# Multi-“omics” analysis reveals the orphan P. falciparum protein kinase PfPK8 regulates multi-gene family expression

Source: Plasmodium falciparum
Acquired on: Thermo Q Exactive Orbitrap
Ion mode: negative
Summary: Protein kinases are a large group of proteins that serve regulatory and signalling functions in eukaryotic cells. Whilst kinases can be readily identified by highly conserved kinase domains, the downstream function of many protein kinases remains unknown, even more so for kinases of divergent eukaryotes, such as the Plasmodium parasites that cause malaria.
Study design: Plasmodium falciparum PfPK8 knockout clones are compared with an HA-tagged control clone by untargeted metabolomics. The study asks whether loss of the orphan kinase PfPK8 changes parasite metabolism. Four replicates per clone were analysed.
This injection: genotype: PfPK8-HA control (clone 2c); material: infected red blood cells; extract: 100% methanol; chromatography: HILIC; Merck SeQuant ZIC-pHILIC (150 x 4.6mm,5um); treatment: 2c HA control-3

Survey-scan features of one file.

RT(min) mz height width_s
5.80 341.147 7.1e4 40
5.83 613.389 5.5e4 43
5.85 255.269 5.8e4 12
5.85 315.076 5.6e4 74
5.90 162.903 1.8e5 46
5.91 751.548 8.0e4 91
5.91 101.024 5.8e4 18
5.94 383.176 1.4e5 41
5.94 164.900 1.4e5 39
5.96 112.977 1.4e5 18
6.01 100.985 1.0e5 167
6.01 136.040 8.9e4 83
6.01 190.583 8.8e4 28
6.01 105.038 7.2e4 45
6.02 437.168 5.9e4 45
6.05 255.243 8.1e4 26
6.10 824.592 5.6e4 54
6.21 112.995 1.9e5 25
6.27 112.979 1.1e5 5
6.29 1012.767 7.0e4 112
6.32 125.900 1.3e5 129
6.39 354.052 8.9e4 24
6.40 332.146 1.2e5 56
6.40 769.558 7.5e4 86
6.42 1011.762 1.1e5 130
6.43 416.186 1.3e5 59
6.45 438.235 5.7e4 17
6.53 112.979 1.1e5 14
6.55 112.993 1.8e5 13
6.58 851.618 5.6e4 10
6.59 123.902 2.1e5 152
6.61 153.092 5.3e4 19
6.62 112.997 7.9e4 10
6.64 985.748 9.5e4 139
6.64 312.266 8.4e4 35
6.70 860.537 9.6e4 62
6.70 719.534 8.3e4 83
6.73 185.112 1.5e5 165
6.76 130.051 7.8e4 55
6.78 112.994 2.0e5 12
6.78 112.975 9.2e4 37
6.78 255.261 6.5e4 9
6.81 265.147 5.7e4 19
6.84 808.507 1.1e5 59
6.84 817.544 5.4e4 21
6.86 812.542 1.9e5 88
6.86 758.499 7.8e4 19
6.88 836.538 4.9e5 84
6.88 885.549 1.5e5 86
6.88 758.571 6.5e4 13
6.88 912.569 6.4e4 60
6.89 834.518 1.4e5 75
6.89 217.083 5.0e4 29
6.91 112.994 2.0e5 10
6.92 703.512 6.8e4 80
6.92 782.497 6.6e4 37
6.94 837.543 1.8e5 70
6.94 392.761 1.3e5 41
6.94 911.565 1.2e5 68
6.96 859.534 1.9e5 67
6.96 731.543 1.1e5 99
6.96 887.563 9.4e4 81
6.97 813.547 1.0e5 63
6.97 119.050 6.0e4 52
6.99 886.552 7.3e4 75
6.99 883.534 6.6e4 30
6.99 691.511 5.5e4 28
6.99 850.548 5.3e4 39
7.00 193.123 5.5e4 14
7.02 259.130 5.1e4 39
7.03 114.990 5.4e4 15
7.05 865.572 3.8e5 87
7.06 746.562 2.5e5 110
7.08 112.994 1.7e5 10
7.08 404.761 8.2e4 47
7.10 838.554 1.0e5 76
7.13 726.506 5.9e4 25
7.16 393.262 7.8e4 34
7.19 112.977 1.7e5 9
7.22 849.547 7.8e4 51
7.24 784.514 2.5e5 63
7.24 87.618 1.3e5 79
7.24 95.954 1.1e5 90
7.24 833.517 8.9e4 61
7.24 96.066 5.9e4 87
7.24 87.730 5.6e4 46
7.27 391.753 6.2e4 11
7.29 353.049 4.1e5 14
7.32 528.268 7.9e4 9
7.33 760.513 4.6e5 67
7.33 112.979 1.4e5 8
7.33 785.517 1.2e5 56
7.33 674.485 7.6e4 28
7.37 93.001 7.4e4 44
7.37 103.999 5.6e4 30
7.38 690.507 1.2e5 81
7.43 158.127 6.1e4 25
7.45 255.255 6.6e4 16
7.46 112.977 2.4e5 5
7.46 112.992 1.4e5 8
